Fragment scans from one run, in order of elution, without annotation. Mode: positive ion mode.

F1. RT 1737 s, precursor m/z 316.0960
strong (>30%): 168.9630 194.9888 198.0570 213.0166 257.0137
medium (5-30%): 116.1056 125.0988 138.9583 140.0332 153.8882 166.0087 166.9299 183.0093 183.9528 184.9692 242.0166 272.0964
weak (<5%): 83.0311 109.0752 123.0673 137.0742 170.9834 197.2502 211.0213 228.9411 234.9654 284.1068 300.9849

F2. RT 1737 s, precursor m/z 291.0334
strong (>30%): 270.9560 288.9676
weak (<5%): 160.9899 173.0379 180.0797 231.2147 251.0694 259.0229 273.0813

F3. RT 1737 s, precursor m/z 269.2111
strong (>30%): 66.8981 69.0483 78.9992 80.9753 82.9774 85.0103 93.0289 94.9867 97.0361 107.0746 108.9930 120.9087 123.0352 133.0347 135.0272 137.0914 149.0779 151.0301 153.0046 155.1066 159.0287 223.0320 236.9891
medium (5-30%): 105.0368 111.0537 125.0356 205.0156 251.1147

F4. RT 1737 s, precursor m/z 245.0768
strong (>30%): 124.9397 154.9515 162.9558 167.0182 191.0110
medium (5-30%): 82.0295 83.9756 91.9934 95.9782 100.0301 108.0847 110.0727 112.0522 120.0187 138.0288 139.0683 147.9662 150.9682 152.9849 166.0019 178.9431 181.0319 208.9934 226.9993
weak (<5%): 114.0711 121.0779 143.0547 213.0377

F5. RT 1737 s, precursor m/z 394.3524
strong (>30%): 88.9587 132.9368
medium (5-30%): 71.0184 85.0326 86.9239 97.0707 107.0266 151.0679 176.9992 195.1046 295.1932 302.1406 313.1794 334.1289 345.1255 359.4149 362.1364 376.1243
weak (<5%): 68.9626 73.0125 101.0014 117.0950 150.0718 226.9654 233.1097 274.0313 298.1976 330.0274

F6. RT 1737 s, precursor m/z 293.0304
strong (>30%): 272.9954 290.9608
medium (5-30%): 233.0494 261.1477
weak (<5%): 66.9074 95.0648 107.0359 109.0233 123.0830 133.1144 135.0414 145.0707 148.9742 161.0089 162.9740 173.0057 184.1412 187.1040 188.9524 201.2097 205.0517 214.9913 216.9256 219.0410 229.0756 246.9790 253.0178 275.1083

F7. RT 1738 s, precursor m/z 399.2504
strong (>30%): 83.0113 101.0199 142.9485 199.0128 296.2986
medium (5-30%): 83.9892 98.9760 109.0382 112.9520 116.1077 118.9469 128.0216 174.0027 209.1850 216.9366 220.9916 273.0582 277.2002 279.1452 303.1397 308.3659 311.0551 326.1320 336.9269 350.1930 364.2369 367.1879 381.6510

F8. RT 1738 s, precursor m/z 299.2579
strong (>30%): 56.9165 68.9007 70.9644 81.0094 83.0700 95.0422 97.0797 109.1476 123.0360 137.0365 161.0461 182.9633 268.2202
medium (5-30%): 67.0680 85.0407 93.0076 107.0350 121.0385 129.0047 133.0571 135.1118 147.0752 156.0763 188.9967 204.9887 211.0860 267.0984 282.3248

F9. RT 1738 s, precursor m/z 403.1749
strong (>30%): 118.9150
medium (5-30%): 68.9881 128.9533 184.8758
weak (<5%): 80.8831 82.9476 83.9474 85.0737 100.9041 110.9915 113.8918 122.9428 136.9273 149.0677 156.8724 167.1168 213.1535 219.7644 232.1774 264.9848 311.1281 314.0622 325.0805 327.0359 350.0250 367.8841 371.0523 385.0534

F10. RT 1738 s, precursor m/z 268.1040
strong (>30%): 135.9781 151.9408
medium (5-30%): 98.9949 195.1846 208.0449 222.0892 236.1080
weak (<5%): 94.9234 96.8656 109.9278 137.0351 137.9812 153.0028 163.0513 176.1568 177.0630 180.0301 189.9825 196.0597 203.9669 205.9586 215.0963 219.0821 224.0594 226.0397 233.0785 249.9322 253.8791

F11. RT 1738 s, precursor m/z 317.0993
strong (>30%): 84.9274 168.9236 169.9283 183.9828 199.1104 213.0423 213.8948 257.9746 285.0419 300.1702
medium (5-30%): 56.9646 59.9106 108.9949 116.0386 139.0490 140.0219 153.9851 154.9820 168.1147 182.9546 184.9893 194.9735 196.0136 198.0070 255.2307 256.9832 273.1019 299.1472

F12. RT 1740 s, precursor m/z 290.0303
strong (>30%): 270.0350 288.0358
weak (<5%): 160.0476 179.0202 250.0055

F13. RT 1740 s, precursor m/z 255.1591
strong (>30%): 109.0549 138.9727 149.0307 151.1656 166.9832 195.0859
medium (5-30%): 56.9664 68.9908 82.9570 95.0225 107.0838 110.0133 111.0615 119.0383 123.0963 125.0602 135.0368 137.1013 152.9787 163.0037 175.1168 177.0838 191.1217 193.0851 199.1401 209.0708 222.9781 224.9612

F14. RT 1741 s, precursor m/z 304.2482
strong (>30%): 66.9210 68.9922 80.9554 83.0148 84.9977 92.9358 94.9954 97.0418 107.0875 108.9749 111.1175 121.0512 122.9737 135.0490 139.0249
medium (5-30%): 56.9546 71.0064 78.9690 119.0464 132.9805 147.1088 149.0091 153.0961 159.0207 186.9777 233.1233 251.0856 272.1455

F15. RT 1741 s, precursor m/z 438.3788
strong (>30%): 88.8860 133.0685
medium (5-30%): 56.9339 70.8866 85.0499 129.1563 130.9329 135.9834 139.0710 150.9958 177.0364 227.2087 239.1437 258.2375 276.1512 282.9466 303.1588 315.9322 339.1845 342.9780 361.9562 375.1315 378.8363 406.2195
weak (<5%): 162.0995 187.0702 212.9186 421.4236

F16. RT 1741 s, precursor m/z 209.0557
strong (>30%): 93.0061 99.9475 105.0491 106.9400 109.0721 121.0470 125.0250 131.0411 145.0644 149.0899 162.9767 166.9590 190.9699
medium (5-30%): 68.9589 78.9645 81.0180 83.0188 91.0938 95.0570 120.1087 123.0567 134.9982 139.0355 147.0749 147.9313 151.0937 152.8961 176.9611

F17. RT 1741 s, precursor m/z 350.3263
strong (>30%): 70.8982 88.9984 151.0725 318.1283
medium (5-30%): 84.8851 106.9493 118.8544 133.0811 140.0221 181.8081 192.9552 197.0551 199.2035 213.0746 214.0299 214.9057 217.2683 258.7675 262.0609 269.0956 286.0741 287.0009 290.0435 297.0447 305.1943 306.1294 319.0476 332.1765

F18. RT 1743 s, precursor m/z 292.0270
strong (>30%): 272.0380 290.0052
weak (<5%): 160.0957 172.0117 179.0477 251.9950

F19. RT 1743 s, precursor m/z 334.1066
strong (>30%): 59.9397 112.9305 134.8957 160.9285 274.9451
medium (5-30%): 70.0657 112.1465 116.9605 130.0103 138.9617 142.8845 152.9431 155.0538 157.9494 182.8142 189.0504 203.0161 214.1222 215.0444 231.1425 242.0875 243.0345 246.9633 255.0868 257.0611 263.1344 274.2123 302.0430

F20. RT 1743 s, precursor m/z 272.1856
strong (>30%): 195.0431
medium (5-30%): 109.1495 139.1246 149.1041 151.0647 167.1048 191.0920 193.2283
weak (<5%): 57.0798 107.0580 111.1472 125.0769 135.0906 137.0785 153.0247 175.1500 177.0803 199.0868 237.0240 255.0858

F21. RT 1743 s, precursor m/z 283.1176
strong (>30%): 118.9665
medium (5-30%): 66.9058 68.9187 80.9541 83.0440 92.9495 94.9498 97.0723 99.1217 106.9359 109.0361 111.1159 121.0626 123.1307 135.0665 137.0383 139.0603 148.8829 163.0797 205.0378 208.8233 211.1561 218.9575 223.1385 229.1367 247.0841 251.0521 265.1959

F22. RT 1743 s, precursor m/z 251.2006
strong (>30%): 67.0044 80.9573 92.9577 95.0109 105.0125 107.0773 108.9186 123.0658 135.0370 149.0930 218.9981 233.0712
medium (5-30%): 68.9900 79.1078 83.0918 119.0178 121.0535 130.9567 133.0543 140.9811 147.0352 162.9637 169.1134 173.2248 177.0696 187.0936 190.9252 237.0938

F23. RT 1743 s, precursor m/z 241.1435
strong (>30%): 68.9412 70.9142 81.0409 82.9843 93.0111 95.0540 98.9576 107.0279 109.1151 111.0248 118.9963 121.0027 123.0043 124.9266 135.0498 137.1006 139.0259 145.0090 149.0447 159.0930 163.0844 165.0803 167.0295 177.0103 178.9794 185.0333 195.0491 209.0624

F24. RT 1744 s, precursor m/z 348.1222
strong (>30%): 135.9873 143.9740 180.9664 196.9089 212.9675 289.0892
medium (5-30%): 96.9948 109.0487 112.0488 112.9612 125.0948 135.0225 140.0183 152.9144 155.0265 157.0288 167.0838 172.0670 183.0165 197.8298 198.9663 211.0225 229.0857 269.2363 271.0220 284.1674 316.1259 330.1151

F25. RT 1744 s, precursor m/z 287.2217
strong (>30%): 195.1023
medium (5-30%): 56.8945 95.0601 109.0419 125.0532 134.9799 137.0716 139.0081 149.1395 151.0288 167.0510 191.0142 193.1169
weak (<5%): 68.9765 70.9306 80.9789 82.9714 96.9858 107.0042 111.1306 121.1041 123.0414 130.9594 153.0672 175.0535 177.1197 199.0018 255.0491

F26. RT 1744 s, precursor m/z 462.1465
strong (>30%): 340.9395 358.8843
medium (5-30%): 73.0249 90.9003 149.0828 166.9489 223.0475 224.9512 324.9388 343.0174 358.0684 373.1018 429.0180
weak (<5%): 100.0396 119.1287 163.1764 177.0229 186.0170 257.8377 258.9690 265.0461 295.0940 339.1159 342.0090 360.9056 362.0675 373.9769 391.0278

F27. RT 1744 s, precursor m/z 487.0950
strong (>30%): 111.8492 140.0229 167.9388 197.0659 215.0471 243.0102
medium (5-30%): 86.0585 147.8782 169.0104 188.9951 194.9632 198.0459 210.2024 216.1206 225.0649 229.1198 263.0780 274.9650 281.0940 301.0138 317.3019 325.0886 335.1116 345.0154 351.2468 441.3270 469.3392 470.2561

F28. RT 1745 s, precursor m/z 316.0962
strong (>30%): 168.9660 195.0279 198.0094 212.9865 257.0173
medium (5-30%): 59.9643 116.0136 125.0959 138.9816 139.9382 153.9321 166.0438 166.9837 182.9822 184.0117 185.0191 234.9010 242.0038 272.1578 284.0380 301.0920
weak (<5%): 56.9454 81.0224 95.0528 97.0160 156.8585 211.0010 256.2085

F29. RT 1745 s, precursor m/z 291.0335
strong (>30%): 271.0108 288.9938
weak (<5%): 160.0205 161.0215 173.0198 180.1613 231.0402 251.0447 259.0464 283.0157

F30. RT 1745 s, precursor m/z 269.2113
strong (>30%): 56.8995 80.9490 83.0136 84.9752 95.0297 97.0158 109.0161 120.9410 133.0264 137.0832 149.0977
medium (5-30%): 54.9064 69.0828 93.0149 107.0186 111.0636 122.9805 125.0216 135.0499 138.9701 151.1176 153.0357 155.1149 205.0112 209.0941 223.0426 236.9924 251.1729

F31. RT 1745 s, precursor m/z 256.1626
strong (>30%): 110.0514 150.1086 152.0248 168.0350 195.2285 196.0262
medium (5-30%): 87.9171 95.1341 109.0360 111.0315 123.9985 124.9547 125.9709 134.9250 135.9764 137.0272 138.0987 139.0121 140.0370 149.1103 151.0561 154.0057 167.0954 178.1080 192.1609 210.0235 224.0675 226.0072

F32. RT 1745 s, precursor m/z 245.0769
strong (>30%): 124.9228 154.9676 162.9447 166.9407 190.9245
medium (5-30%): 82.0502 83.9830 92.0492 95.8792 99.9366 109.9771 112.0617 119.9759 123.9989 138.0350 138.9305 147.9351 150.9257 152.8954 156.9891 166.1276 178.9866 209.0804 213.0212 227.1420
weak (<5%): 108.0717 109.1143 127.0840

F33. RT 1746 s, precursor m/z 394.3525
strong (>30%): 88.9388 132.9825
medium (5-30%): 56.9051 70.9461 85.1107 97.0391 107.1212 151.1386 176.9642 195.0352 217.2104 232.9051 283.1142 362.1898 376.0827
weak (<5%): 59.0521 68.9452 72.9800 148.8995 159.0096 183.0098 194.0465 209.1704 215.1702 230.9482 271.0746 317.1253 348.1971

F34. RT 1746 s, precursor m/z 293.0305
strong (>30%): 290.9679
medium (5-30%): 148.9142 232.9893 261.1590 272.9737
weak (<5%): 66.9854 81.0275 95.0476 106.8758 109.0455 116.9837 119.0518 121.1108 134.9880 144.9581 159.1802 160.9686 172.9626 174.9842 187.1221 203.0383 205.0611 215.0791 229.0739 235.0756 250.9599 253.1436 275.1569

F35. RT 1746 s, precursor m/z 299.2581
strong (>30%): 57.0021 66.8880 69.0134 70.9445 80.9350 82.9836 85.0511 95.0246 96.9188 107.0119 108.9489 111.0149 121.0926 123.0684 132.9346 137.1176 145.0326 147.0729 151.0495 161.0151 239.0131 266.9714 268.1191
medium (5-30%): 93.0544 105.0085 140.9367 149.1471 183.0807

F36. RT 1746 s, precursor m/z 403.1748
strong (>30%): 119.0707
medium (5-30%): 82.9012 128.8971 136.9981 185.0432 385.1400
weak (<5%): 80.9588 84.8953 92.9547 97.0492 99.1211 101.8907 110.9955 114.0089 130.9884 157.0051 194.9425 218.0788 236.7554 248.0755 262.0982 283.0155 289.9892 293.1799 298.3100 323.2232 339.3330 371.1105

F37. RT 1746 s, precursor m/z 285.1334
strong (>30%): 68.8875 82.9995 84.9929 93.0183 120.9926 152.9961
medium (5-30%): 54.9480 56.9280 70.9369 72.8843 80.9917 87.0197 98.9524 102.8743 104.9361 110.9205 128.9705 146.9160 151.9718 221.0710
weak (<5%): 60.9613 90.9724 94.9679 123.0173 136.9661 164.9975 196.1593 225.1076

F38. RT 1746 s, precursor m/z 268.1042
strong (>30%): 135.9813 151.9208
medium (5-30%): 109.9252 191.0526 207.9622 222.0324 236.0705
weak (<5%): 68.9612 98.8939 105.0592 108.9867 120.9070 135.1631 152.9719 156.0484 162.9091 176.0347 177.0737 179.1049 190.0441 192.2195 194.0495 203.9844 205.0053 206.0775 222.9814 224.0917 249.9654

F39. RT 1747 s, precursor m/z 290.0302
strong (>30%): 270.0582 288.0865
weak (<5%): 160.0007 172.1204 179.1761 250.0025 282.0602

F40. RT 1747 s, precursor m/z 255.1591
strong (>30%): 109.1295 139.0053 149.0557 151.0515 167.0871 195.0218
medium (5-30%): 56.9653 83.1182 107.0830 111.1436 123.1168 125.1286 135.0680 137.0515 153.0732 177.0230 191.1049 193.1187
weak (<5%): 59.0863 119.0732 121.0799 133.0439 163.0702 173.0796 175.1786 199.0860 223.0972 224.9446

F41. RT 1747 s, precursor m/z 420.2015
strong (>30%): 118.9522
medium (5-30%): 111.0450 128.9192 137.0056 171.0135 265.0204 283.0403
weak (<5%): 69.0188 80.9567 82.9744 85.0087 87.0526 92.9417 98.9326 120.0335 146.9711 149.0358 150.0120 166.0550 185.1566 229.0564 237.0053 243.9128 388.0862

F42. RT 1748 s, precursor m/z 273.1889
strong (>30%): 196.0732
medium (5-30%): 109.1126 138.9823 140.0644 150.0977 152.0052 168.0583 192.1072 195.1592 256.0970
weak (<5%): 56.9323 124.1156 125.0432 126.0767 135.0612 136.0359 137.0202 138.0680 149.1416 151.0720 153.0384 154.0715 167.0430 176.1017 191.0417 194.2357 200.0207 238.0821

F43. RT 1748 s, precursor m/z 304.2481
strong (>30%): 68.8844 81.0048 82.9532 95.0440 96.9555 107.0461 109.0571 111.1048 121.0058 123.0263 135.1411 251.0747
medium (5-30%): 70.8879 78.9917 84.9486 92.9907 119.1361 130.9893 133.0541 137.0321 138.9478 144.9482 147.1668 149.0962 151.0410 153.0853 158.9375 163.0301

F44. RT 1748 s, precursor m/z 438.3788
strong (>30%): 88.8990 133.0107
medium (5-30%): 70.9244 84.9445 87.0988 111.0020 112.0292 151.0554 167.0663 177.1677 183.2169 184.0682 195.0462 239.1664 258.2393 275.9656 315.0905 357.1581 371.0935
weak (<5%): 68.9316 112.9444 116.9305 192.9452 221.1838 277.0136 329.0419 388.9713 406.4073

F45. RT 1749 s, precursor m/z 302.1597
strong (>30%): 68.9430 82.9087 84.9645 110.9860 120.9450 128.9007 147.0349
medium (5-30%): 56.9588 60.8862 70.9714 80.9507 87.0415 92.9865 99.0902 102.9967 104.9580 164.9112 195.0229 270.1369
weak (<5%): 91.0641 94.8875 109.0932 127.0822 149.0966 224.1106 225.1396 267.1252 284.0483

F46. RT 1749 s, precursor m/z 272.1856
strong (>30%): 195.0870
weak (<5%): 199.0558 237.0709 255.1419

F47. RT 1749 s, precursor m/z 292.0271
strong (>30%): 272.0014 290.0348
weak (<5%): 159.9962 171.9873 179.0550 252.0262

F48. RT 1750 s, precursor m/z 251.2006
strong (>30%): 80.9003 95.0127 104.8972 109.0511 121.0678 135.0375 218.9766
medium (5-30%): 66.9687 68.9418 82.8994 85.0119 92.9640 97.0885 107.0565 123.0668 137.0380 140.9649 144.9972 147.0597 148.9923 159.1230 162.9231 173.0566 175.0957 187.0052 191.1019 233.0509 237.0398

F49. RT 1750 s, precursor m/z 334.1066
strong (>30%): 112.9092 135.0256 274.9993
medium (5-30%): 59.9166 87.1129 116.0006 116.9729 130.0069 133.1215 137.9634 141.0635 141.9699 142.9408 145.0371 157.9225 160.9598 183.0210 189.0419 203.0316 215.0290 246.9462 255.2242 257.0022 263.0917 276.1029 299.0475 302.0988 316.0653

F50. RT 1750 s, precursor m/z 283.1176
strong (>30%): 118.9557
medium (5-30%): 56.9047 69.0582 80.9622 83.0595 85.0179 93.0699 95.0710 97.1072 107.0313 109.0991 110.9334 121.1066 125.0364 133.0064 135.0568 137.0776 139.0509 149.0637 162.9938 205.0520 219.1092 222.9877 233.1589 237.0887 247.1069 250.9863 265.1068

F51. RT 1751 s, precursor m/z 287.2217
strong (>30%): 195.0164
medium (5-30%): 109.1070 135.0193 137.0682 138.9780 149.0498 151.0609 167.0147 191.1138 193.1514
weak (<5%): 56.9152 68.9170 83.0098 95.0754 97.0755 107.0366 111.1041 118.9758 121.0440 125.0702 133.1501 153.0629 175.0802 177.1481 199.0101 209.0955 237.0297 255.0732

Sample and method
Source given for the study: grassland soil
MS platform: Orbitrap Fusion
Study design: Water extract of grassland soil from a prairie biological station was analysed by LC-MS as a tutorial dataset.
Preparation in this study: Soil extracted with water; analysed by LC-MS on an Orbitrap Fusion.
Method: Orbitrap Fusion
Material: soil
Setting: prairie grassland
Extract: water
Study: Konza Prairie soil LCMS analysis
Keywords: soil, metals, grassland
MassIVE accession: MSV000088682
